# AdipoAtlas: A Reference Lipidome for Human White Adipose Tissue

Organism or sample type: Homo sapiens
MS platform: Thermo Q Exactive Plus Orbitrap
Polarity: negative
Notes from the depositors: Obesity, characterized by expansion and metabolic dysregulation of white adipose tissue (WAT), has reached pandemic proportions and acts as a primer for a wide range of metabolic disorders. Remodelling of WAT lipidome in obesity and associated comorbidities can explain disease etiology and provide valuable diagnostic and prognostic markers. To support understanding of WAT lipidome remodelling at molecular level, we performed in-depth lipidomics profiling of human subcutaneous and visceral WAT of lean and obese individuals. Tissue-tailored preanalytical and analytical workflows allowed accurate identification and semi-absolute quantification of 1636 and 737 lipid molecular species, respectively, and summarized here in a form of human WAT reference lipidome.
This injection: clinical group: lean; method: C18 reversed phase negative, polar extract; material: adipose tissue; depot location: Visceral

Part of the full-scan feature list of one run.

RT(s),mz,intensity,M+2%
1185,191.946,4.2e4,-
1185,578.869,4.1e4,-
1185,306.919,1.9e5,-
1185,322.904,8.9e4,-
1185,368.889,7.2e4,-
1185,249.964,6.6e4,-
1185,468.896,5.3e4,-
1186,624.585,3.1e5,-
1186,520.910,2.6e5,-
1186,442.894,8.6e4,-
1186,430.928,7.0e4,-
1186,240.929,5.5e4,-
1186,498.916,4.4e4,-
1186,718.855,4.2e4,-
1186,170.944,4.1e4,-
1186,644.851,4.1e4,-
1186,588.898,1.5e5,-
1186,650.868,7.1e4,-
1186,536.884,4.5e4,-
1187,100.905,2.0e5,-
1187,300.902,5.4e4,-
1188,379.922,4.1e4,-
1188,885.631,1.1e5,-
1188,819.650,6.4e4,-
1188,750.544,5.4e4,-
1189,742.539,9.0e4,-
1189,953.618,5.2e4,-
1190,308.916,6.6e4,-
1190,728.560,8.5e5,-
1190,1016.725,7.6e5,22
1190,817.644,5.5e5,-
1190,665.593,1.1e5,-
1190,730.566,9.5e4,-
1190,1006.696,9.4e4,-
1190,654.559,6.2e4,-
1190,846.667,5.8e4,-
1190,960.706,4.9e4,-
1190,968.711,4.7e4,-
1191,1084.712,2.3e5,22
1192,797.551,7.2e4,-
1193,970.718,5.5e4,-
1193,846.623,5.2e4,-
1193,1007.700,4.8e4,-
1193,864.535,6.3e4,-
1193,1152.700,5.5e4,-
1193,1019.734,4.7e4,-
1194,729.563,3.8e5,-
1194,796.547,1.7e5,-
1194,778.576,1.5e5,-
1194,160.976,1.5e5,-
1194,1152.762,5.7e4,36
1194,239.060,5.2e4,-
1195,843.660,4.3e5,14
1195,816.612,2.9e5,-
1195,680.575,2.0e5,7
1195,707.594,7.1e4,-
1195,884.600,6.0e4,-
1195,696.615,4.7e4,-
1195,702.544,4.4e4,-
1196,911.647,1.0e5,-
1196,504.864,4.1e4,-
1197,682.571,4.9e4,-
1199,817.616,1.3e5,-
1200,184.007,1.9e5,-
1200,894.659,5.6e4,-
1200,690.604,1.2e6,12
1200,912.650,5.4e4,-
1200,790.597,5.3e4,-
1200,1130.628,4.2e4,-
1202,983.621,4.8e4,-
1202,754.576,5.3e4,-
1204,639.576,4.1e5,-
1204,1129.624,7.6e4,-
1204,628.544,6.6e4,-
1206,798.655,8.5e4,-
1207,925.663,1.3e6,17
1207,638.573,9.6e5,-
1207,818.628,2.3e5,14
1207,792.612,1.8e5,-
1207,868.643,6.0e4,-
1207,1055.620,5.7e4,-
1207,663.613,4.9e4,-
1207,655.563,4.0e4,-
1207,670.599,4.0e4,-
1207,993.650,4.2e5,18
1207,797.650,1.7e5,-
1207,184.007,1.6e5,-
1207,1061.637,1.5e5,22
1207,847.646,1.5e5,29
1207,990.710,1.4e5,21
1207,648.594,1.1e5,17
1207,915.634,7.0e4,47
1207,102.854,6.1e4,-
1207,909.637,4.0e4,-
1207,870.660,4.0e4,-
1208,987.633,9.1e4,19
1209,666.595,8.6e4,-
1210,160.976,1.3e5,-
1210,922.660,5.7e4,-
1211,664.589,9.1e5,-
1211,750.544,4.9e5,10
1211,968.711,3.2e5,23
1211,918.695,8.1e4,20
1211,1036.698,7.1e4,33
1211,654.560,5.5e4,-
1211,854.673,4.7e5,16
1211,700.529,1.7e5,8
1213,844.643,6.4e4,-
1215,115.921,1.6e5,-
1215,160.976,1.1e5,-
1217,115.921,1.5e5,-
1219,692.620,8.1e4,-
1219,636.594,2.9e5,10
1220,771.635,1.0e5,-
1220,969.640,5.9e4,-
1221,772.586,4.2e4,-
1221,821.631,1.1e5,-
1222,899.647,1.1e6,15
1222,967.634,3.4e5,-
1222,860.638,1.5e5,18
1222,662.609,1.1e5,-
1222,710.630,8.0e4,-
1222,944.711,7.3e4,-
1222,772.638,5.5e4,-
1222,1029.605,4.8e4,-
1222,828.657,4.8e5,-
1222,678.604,1.9e5,-
1222,726.544,1.8e5,9
1222,961.617,8.1e4,12
1222,889.618,5.9e4,35
1223,135.011,7.7e4,-
1223,822.635,5.4e4,-
1225,830.664,8.1e4,-
1226,1036.625,7.9e4,-
1227,896.645,6.6e4,-
1228,640.589,6.4e4,-
1228,1035.622,1.4e5,-
1228,704.620,7.9e4,-
1228,834.624,6.8e4,-
1228,239.060,5.3e4,-
1229,160.976,1.5e5,-
1229,1103.609,6.5e4,-
1230,957.606,4.3e4,-
1230,835.627,4.1e4,-
1232,160.976,1.5e5,-
1234,684.615,4.0e4,-
1234,860.695,2.3e5,-
1234,928.682,4.9e4,-
1235,1092.769,5.2e4,-
1235,160.976,1.5e5,-
1236,652.589,2.3e5,-
1237,112.986,5.7e4,-
1238,693.614,1.4e5,-
1238,720.632,9.5e4,-
1239,666.596,4.9e5,26
1239,679.608,1.9e5,-
1239,744.555,1.6e5,9
1239,861.698,6.9e4,-
1239,962.722,6.7e4,25
1239,669.579,4.6e4,-
1240,316.948,1.1e6,-
1241,678.604,4.4e5,-
1241,662.609,3.9e4,-
1243,316.948,1.3e6,-
1243,668.576,7.2e4,-
1243,112.988,4.6e4,-
1243,871.691,1.9e5,-
1243,939.678,5.9e4,-
1244,711.559,8.6e4,-
1246,624.594,1.1e5,-
1246,712.562,5.2e4,-
1246,685.543,4.3e4,-
1247,316.948,1.3e6,-
1247,492.899,3.9e4,-
1248,640.581,5.7e5,31
1248,115.921,3.5e5,-
1248,694.617,7.5e4,-
1248,718.597,4.2e4,-
1249,782.607,4.2e4,-
1250,668.604,8.7e4,-
1250,835.682,5.9e4,-
1250,902.667,4.4e4,-
1251,833.676,3.7e5,-
1251,1180.794,5.0e4,-
1252,134.865,1.2e6,-
1253,842.673,1.6e5,-
1253,112.987,4.8e4,-
1254,682.591,4.6e5,-
1254,785.651,4.5e4,-
1255,756.591,7.3e4,-
1255,684.587,1.3e5,-
1256,709.610,1.4e5,-
1256,718.616,5.3e4,-
1257,760.607,6.0e4,-
1257,695.631,4.5e4,-
1258,913.663,4.5e5,16
1258,981.650,1.8e5,20
1258,1106.785,1.3e5,-
1258,1049.637,9.8e4,-
1258,685.591,7.3e4,-
